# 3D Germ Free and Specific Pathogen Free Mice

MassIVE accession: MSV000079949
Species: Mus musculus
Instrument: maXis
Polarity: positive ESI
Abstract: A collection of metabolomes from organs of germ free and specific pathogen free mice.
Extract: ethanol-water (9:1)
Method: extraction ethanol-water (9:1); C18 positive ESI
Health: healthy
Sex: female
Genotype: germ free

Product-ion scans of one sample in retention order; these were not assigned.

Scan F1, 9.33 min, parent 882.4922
882.4863/46, 880.4809/12, 879.5486/11, 879.2046/10, 782.5623/23, 627.5280/20, 600.5278/10, 578.5343/11, 577.5689/10, 375.2505/14, 341.3071/15, 307.9741/11, 306.9790/24, 306.0265/13, 305.9802/100, 273.9599/11, 268.0048/18, 159.0784/11

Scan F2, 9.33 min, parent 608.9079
608.9063/54, 518.9885/61, 486.5925/56, 446.7132/55, 341.2180/58, 319.2222/100, 292.2258/65, 291.2141/55, 284.8246/63, 242.2807/53, 233.1922/52, 220.9727/63, 204.1464/69, 203.1268/56, 184.8894/62, 117.0893/69, 88.0437/72, 87.0429/83

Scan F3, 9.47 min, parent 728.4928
728.4987/27, 687.4354/16, 686.4372/41, 685.4324/100, 604.3975/9, 587.5468/14, 549.0050/9, 429.2719/9, 390.2606/13, 291.2164/11, 215.1404/10, 186.1215/16, 184.0728/90, 175.1326/13, 164.0076/11, 157.0951/13, 117.0927/10, 104.1065/11

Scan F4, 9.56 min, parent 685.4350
685.4346/100, 683.1749/4, 683.1125/4, 682.5775/4, 665.4697/4, 656.1594/4, 609.3983/4, 552.3248/4, 504.3495/4, 497.2719/4, 460.2812/4, 373.2824/4, 334.0524/4, 326.8219/4, 322.2275/4, 311.2993/4, 301.2906/3, 87.0415/8

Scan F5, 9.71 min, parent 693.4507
693.4575/100, 691.5604/15, 691.4594/14, 644.4093/12, 524.3882/10, 506.3629/17, 505.3483/11, 438.2219/11, 437.2139/12, 415.1110/10, 229.1350/11, 227.1282/15, 211.0868/10, 194.0141/10, 164.9180/12, 125.0946/10, 109.0999/16, 88.0216/10

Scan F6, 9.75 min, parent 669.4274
669.4290/100, 667.7715/9, 667.4419/18, 608.4215/9, 533.4440/10, 512.3491/9, 490.5959/9, 471.2416/9, 349.2627/9, 262.1727/9, 261.1703/11, 229.1383/10, 203.1293/19, 200.1163/12, 191.1175/9, 175.1352/9, 145.0845/21, 87.0438/20

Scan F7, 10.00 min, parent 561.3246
561.3293/100, 559.6058/18, 559.5181/43, 559.3817/36, 558.4537/16, 537.9162/12, 536.3499/11, 515.3228/13, 457.2664/18, 367.3339/12, 347.6784/14, 310.3073/13, 299.2203/14, 224.0153/14, 184.8900/13, 169.0819/15, 166.0994/11, 141.1513/13

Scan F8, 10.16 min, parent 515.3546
515.3550/64, 513.4092/100, 469.4833/9, 467.3365/10, 460.7250/8, 443.4474/13, 411.1716/8, 385.6541/12, 378.0175/8, 359.3356/11, 336.8304/10, 318.8395/12, 310.1885/11, 274.8069/9, 226.0163/8, 184.8845/8, 181.1679/10, 154.9910/10

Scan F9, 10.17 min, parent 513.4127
513.4125/100, 511.3835/13, 510.3276/10, 489.8182/10, 452.2568/10, 405.7085/14, 386.3771/10, 379.2558/9, 357.1425/8, 320.0195/10, 318.8896/12, 318.7918/15, 311.1910/9, 283.2636/13, 216.1832/11, 184.8928/16, 181.9449/9, 92.9184/10

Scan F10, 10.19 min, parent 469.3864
469.3849/100, 466.3361/6, 435.3391/7, 426.2827/6, 408.7892/6, 405.8484/8, 400.9297/7, 342.1782/8, 333.2793/6, 307.8301/8, 302.8248/7, 255.1209/6, 241.0238/6, 233.0242/6, 213.0119/8, 207.0630/9, 196.1271/7, 133.0868/7

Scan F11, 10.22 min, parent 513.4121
513.4099/100, 511.3849/25, 471.0910/14, 426.8019/17, 379.7934/14, 371.1615/15, 363.7881/29, 361.7889/13, 341.8358/14, 307.0908/15, 289.7883/27, 286.8450/16, 283.2606/30, 274.2765/17, 182.0921/19, 178.8555/17, 88.0887/18, 87.0433/22

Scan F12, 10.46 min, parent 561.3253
561.3228/81, 559.5133/53, 559.3752/100, 533.3431/14, 515.3190/22, 457.2791/12, 326.3080/11, 276.1295/14, 255.1553/12, 244.8342/13, 226.8746/11, 226.0071/13, 222.9692/11, 221.1829/11, 190.9005/12, 189.1112/13, 176.0617/13, 90.9758/12

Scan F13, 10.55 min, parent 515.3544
515.3548/100, 513.4125/17, 512.3212/19, 489.8029/14, 472.0784/14, 469.3053/12, 426.7081/13, 371.7314/13, 347.1035/14, 336.8028/26, 297.2012/12, 276.9257/14, 253.1394/14, 226.8921/13, 208.8941/12, 201.0171/14, 184.8948/12, 94.8980/12

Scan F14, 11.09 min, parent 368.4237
368.4213/100, 327.1728/7, 325.3281/20, 324.3599/10, 324.3236/31, 315.0232/10, 299.1366/7, 290.7489/8, 243.2186/8, 239.0607/9, 193.1255/9, 184.1849/11, 183.1847/9, 154.0341/7, 133.0838/8, 110.0941/12, 85.0991/7, 85.0258/9

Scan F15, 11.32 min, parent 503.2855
503.2863/100, 501.3936/21, 501.3507/18, 457.2766/25, 415.2294/16, 400.2420/17, 399.2563/16, 399.2260/20, 374.1633/21, 371.1893/15, 329.2169/21, 288.0388/16, 217.0816/16, 200.1538/18, 184.8895/28, 171.0630/15, 166.0076/16, 81.0684/15

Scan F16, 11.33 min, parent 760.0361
756.9702/14, 756.4941/18, 727.4803/14, 615.5541/14, 538.3928/14, 529.7792/14, 460.8625/22, 420.9006/14, 331.2470/13, 258.1689/17, 235.1596/38, 215.1646/14, 207.1176/14, 206.1432/18, 184.0739/100, 157.1194/22, 117.0931/13, 101.0947/15

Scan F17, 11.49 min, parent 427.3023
427.3034/100, 425.3539/11, 411.5020/9, 293.9450/12, 288.9970/11, 230.9862/11, 226.9885/10, 226.9526/10, 190.0200/12, 189.0157/9, 184.8861/10, 177.9342/10, 176.0644/16, 162.0474/11, 158.9659/14, 135.0015/11, 107.0848/13, 90.9733/11

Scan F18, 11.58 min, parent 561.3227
561.3226/43, 559.5135/100, 559.3798/46, 557.3272/9, 516.3027/12, 501.2689/12, 500.9841/9, 375.0123/9, 370.8243/9, 310.3072/11, 307.1079/10, 254.9966/10, 206.8910/11, 162.0533/13, 158.9641/13, 141.0544/9, 106.9490/13, 82.9457/11

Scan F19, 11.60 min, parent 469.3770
467.5426/58, 467.3062/75, 415.2729/58, 400.0978/75, 338.1266/67, 284.8118/62, 279.1539/81, 266.9842/78, 265.8129/90, 233.0846/99, 222.1094/83, 205.9344/57, 197.0439/69, 176.0618/62, 151.1079/92, 135.0015/58, 133.9963/100, 101.0705/82

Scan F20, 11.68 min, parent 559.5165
559.5168/100, 498.0293/9, 387.8699/8, 366.4045/9, 364.2995/9, 347.0001/9, 327.8535/10, 310.9025/11, 296.9171/14, 245.1047/10, 238.1156/8, 226.9471/15, 216.9239/16, 200.9581/9, 158.9656/9, 146.9557/9, 140.1210/11, 114.0676/10

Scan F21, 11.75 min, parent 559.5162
559.5158/100, 515.3220/30, 457.4026/19, 378.9803/20, 364.8960/17, 352.9020/15, 332.9886/15, 319.1198/18, 233.9230/20, 233.0664/16, 220.9289/15, 191.0352/23, 190.9720/21, 188.9555/17, 186.9921/19, 157.1216/17, 131.9996/15, 114.0953/22

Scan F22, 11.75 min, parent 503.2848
503.2836/100, 501.4340/13, 501.3699/26, 457.2768/37, 435.9858/13, 389.8304/13, 336.0463/12, 320.6557/12, 308.9083/12, 295.1186/11, 277.1447/14, 275.1199/11, 240.9680/12, 234.0902/15, 230.9892/14, 227.0394/13, 196.8625/17, 184.8898/21

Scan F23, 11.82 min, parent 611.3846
611.3766/100, 609.7445/20, 609.3877/27, 609.0526/19, 608.7141/18, 565.5590/25, 542.2292/19, 532.8918/19, 476.9363/19, 400.3231/22, 282.2735/18, 281.2925/19, 273.0522/19, 226.9501/18, 216.9222/18, 166.0988/23, 134.0197/29, 107.9708/26

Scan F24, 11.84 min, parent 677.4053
677.4026/100, 675.4454/16, 674.6454/15, 624.9155/13, 561.9894/11, 551.1472/11, 468.3052/11, 315.1885/14, 313.1696/12, 268.8503/12, 242.2798/15, 216.9217/12, 177.0672/12, 172.0405/13, 162.0500/14, 122.9840/11, 117.0910/11, 115.0778/12

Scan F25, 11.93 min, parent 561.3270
561.3247/100, 559.5176/72, 559.3824/48, 555.9365/14, 516.3281/12, 515.3243/33, 460.8115/14, 427.1623/18, 381.1672/12, 284.2895/11, 256.9408/12, 252.8784/11, 236.8943/13, 218.9220/13, 187.1134/14, 140.0440/12, 92.9817/11, 90.9772/11

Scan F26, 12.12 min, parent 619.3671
619.3651/100, 616.6266/17, 616.5789/24, 615.5839/17, 601.5087/17, 566.3871/14, 563.2219/18, 548.1663/14, 469.3096/17, 362.3138/15, 321.1749/15, 276.9489/14, 251.0027/16, 245.0796/17, 233.0173/17, 218.9237/21, 184.8882/16, 157.0938/17

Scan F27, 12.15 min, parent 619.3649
619.3662/100, 617.4075/16, 616.2917/13, 575.3588/12, 573.3748/14, 520.9789/12, 515.2957/14, 457.3511/15, 315.1970/16, 258.2733/14, 240.9677/16, 213.0143/12, 208.8857/12, 168.0726/14, 135.0221/13, 122.0648/16, 116.9862/20, 115.0783/15

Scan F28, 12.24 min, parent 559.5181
559.5201/100, 514.3680/19, 510.7676/14, 458.2881/14, 457.3396/16, 442.7323/17, 361.9218/18, 325.3112/14, 312.2895/13, 299.2655/14, 263.2397/16, 255.0543/15, 226.9529/43, 218.9187/14, 176.0629/13, 168.0447/15, 158.9661/14, 132.9896/14

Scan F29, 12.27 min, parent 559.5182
559.5182/100, 519.0364/10, 516.3179/9, 515.3200/24, 479.5738/11, 426.2220/8, 375.8303/8, 357.1505/9, 354.9749/11, 326.9414/8, 297.0315/9, 235.9071/13, 226.9635/12, 216.9252/9, 158.9618/16, 132.9930/10, 107.9694/12, 90.9783/10

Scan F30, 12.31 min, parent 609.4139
609.4139/100, 607.8918/20, 485.9704/13, 424.1624/13, 418.2063/13, 369.0004/15, 367.3526/16, 365.6819/13, 275.9774/15, 270.9709/13, 260.8931/15, 226.9493/14, 206.1367/16, 200.9469/15, 200.0350/14, 144.0185/16, 91.0383/14, 87.0432/14

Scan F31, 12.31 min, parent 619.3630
619.3671/100, 616.6228/11, 594.9005/11, 485.3001/10, 379.9014/12, 354.9435/12, 354.8611/10, 348.9172/10, 330.9961/13, 315.1793/13, 230.9859/10, 220.9995/11, 216.9253/11, 200.9554/12, 148.9359/12, 135.0013/12, 133.0819/10, 132.9856/11

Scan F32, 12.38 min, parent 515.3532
515.3564/100, 513.4118/16, 484.7434/11, 470.3651/10, 415.8106/13, 357.1484/12, 322.9120/12, 283.2698/11, 276.9355/11, 274.2757/14, 257.2635/22, 257.1528/11, 256.2642/11, 237.0123/12, 226.9489/12, 216.9175/13, 209.0779/13, 126.0164/12

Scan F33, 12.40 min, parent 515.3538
515.3553/100, 513.5334/15, 491.2437/14, 470.3750/15, 370.2658/12, 336.8046/12, 335.0049/15, 308.9712/14, 283.2692/12, 256.2739/14, 211.0867/14, 208.9980/14, 184.8871/24, 158.9709/13, 131.0079/13, 128.0871/13, 90.9796/15, 90.0888/16

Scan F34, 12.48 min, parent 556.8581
553.8405/48, 439.2362/50, 420.8845/52, 320.9644/52, 271.9726/40, 254.9769/42, 254.2600/43, 251.9324/44, 235.1551/44, 229.0679/45, 226.9533/44, 218.9412/44, 216.9243/100, 158.9603/43, 135.0010/51, 90.9774/48, 87.0467/55, 82.9437/49

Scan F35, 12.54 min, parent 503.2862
503.2825/100, 501.3414/22, 462.9941/13, 458.2766/27, 457.2778/26, 421.2309/13, 400.2352/13, 356.2941/19, 326.0323/14, 301.1358/13, 269.0446/18, 252.8708/21, 250.8810/16, 243.9337/14, 242.8482/14, 216.9294/14, 184.8849/17, 137.8273/13

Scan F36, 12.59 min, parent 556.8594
554.3469/19, 487.3694/17, 486.1721/18, 418.9913/18, 386.0166/17, 355.1945/22, 327.2065/20, 320.8619/18, 302.8137/19, 298.9794/21, 294.9294/24, 218.9154/17, 216.9206/100, 205.1134/19, 135.0036/36, 133.0842/22, 132.9879/22, 120.0047/23

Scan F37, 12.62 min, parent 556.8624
553.8325/24, 553.3416/27, 515.9739/26, 515.4728/24, 514.8502/24, 512.7955/21, 431.0320/23, 356.9469/21, 321.9352/21, 286.9563/28, 286.8789/22, 261.0799/27, 226.9481/100, 222.9806/22, 216.9191/30, 177.1689/21, 158.9674/24, 146.9946/21

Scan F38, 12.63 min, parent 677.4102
677.4106/100, 675.2195/12, 589.4805/12, 550.5035/15, 320.8704/13, 304.9115/12, 304.1899/11, 282.2721/13, 233.9085/13, 217.1169/12, 216.9237/12, 205.1001/14, 199.2298/13, 174.9589/12, 135.0030/11, 117.0856/13, 111.1152/15, 90.9780/13

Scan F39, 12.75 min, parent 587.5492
587.5518/100, 585.4816/9, 522.3654/10, 408.9301/9, 382.8724/10, 367.9637/9, 354.9895/10, 317.9568/12, 273.2048/10, 256.2686/11, 252.8781/9, 246.9295/10, 226.9539/13, 189.9628/9, 162.0462/10, 158.9624/10, 156.9600/11, 99.0801/10

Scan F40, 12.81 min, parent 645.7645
641.4321/77, 576.9417/70, 352.8917/81, 350.2168/74, 345.9555/71, 313.1909/72, 287.1960/80, 273.1783/70, 247.0184/82, 233.1759/90, 229.1428/69, 216.9212/75, 206.1328/83, 200.1171/100, 200.0961/73, 186.1195/100, 163.0081/69, 117.0900/95

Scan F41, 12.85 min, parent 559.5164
559.5162/100, 516.3271/12, 515.3618/17, 515.3037/19, 513.3210/12, 457.3127/13, 457.2617/13, 441.1889/13, 376.9547/12, 331.9733/13, 330.8406/15, 311.9409/13, 252.1286/13, 216.9210/13, 184.8922/14, 162.9934/14, 158.9682/29, 90.9746/13

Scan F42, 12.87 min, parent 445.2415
445.2408/100, 443.2847/16, 420.6869/12, 401.2603/11, 400.2336/14, 399.2374/23, 359.2946/14, 344.2037/12, 317.1278/12, 266.0953/11, 253.0076/12, 246.8795/10, 206.8915/14, 139.0716/14, 135.0802/15, 132.9883/10, 120.9979/16, 80.9503/17

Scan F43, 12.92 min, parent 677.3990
677.3985/100, 675.4160/12, 537.3901/20, 508.9805/12, 508.9222/15, 495.2924/12, 422.8380/10, 371.2464/10, 327.3439/9, 270.9788/10, 234.8979/12, 227.8769/12, 218.9194/11, 208.9387/11, 139.0701/13, 134.9934/12, 115.0924/14, 91.9789/12

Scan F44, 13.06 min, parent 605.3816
603.4044/37, 557.4155/13, 540.4123/16, 539.3986/25, 539.3408/12, 538.3990/88, 537.5142/11, 537.3931/100, 525.2703/12, 444.3340/11, 439.1201/14, 303.1456/12, 302.9795/21, 268.9750/15, 263.1904/15, 203.1195/19, 127.1459/14, 115.0739/18

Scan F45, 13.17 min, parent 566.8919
339.0127/12, 311.3351/12, 311.2965/22, 310.3223/12, 304.0130/12, 298.8740/13, 294.9350/15, 284.8125/12, 284.2995/11, 282.2784/15, 226.9522/100, 208.8894/15, 184.8966/15, 159.9654/12, 158.9653/57, 90.9780/16, 77.9559/13, 49.0769/12

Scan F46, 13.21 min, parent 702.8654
682.5066/5, 498.9769/5, 432.9169/6, 430.9147/13, 362.9265/23, 294.9397/21, 242.9290/5, 233.1703/5, 227.9619/5, 226.9518/100, 220.2092/5, 217.7500/6, 197.1142/5, 190.0945/5, 158.9674/13, 133.0779/5, 123.1262/6, 90.9761/5

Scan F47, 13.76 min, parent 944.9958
944.9952/96, 900.6848/58, 892.6906/84, 866.9891/78, 845.3926/100, 842.5398/77, 836.3427/80, 833.9988/75, 809.6832/64, 809.0498/83, 794.8024/64, 785.6158/57, 441.1311/83, 290.9365/54, 259.0089/65, 213.0117/88, 208.9693/54, 167.9594/83
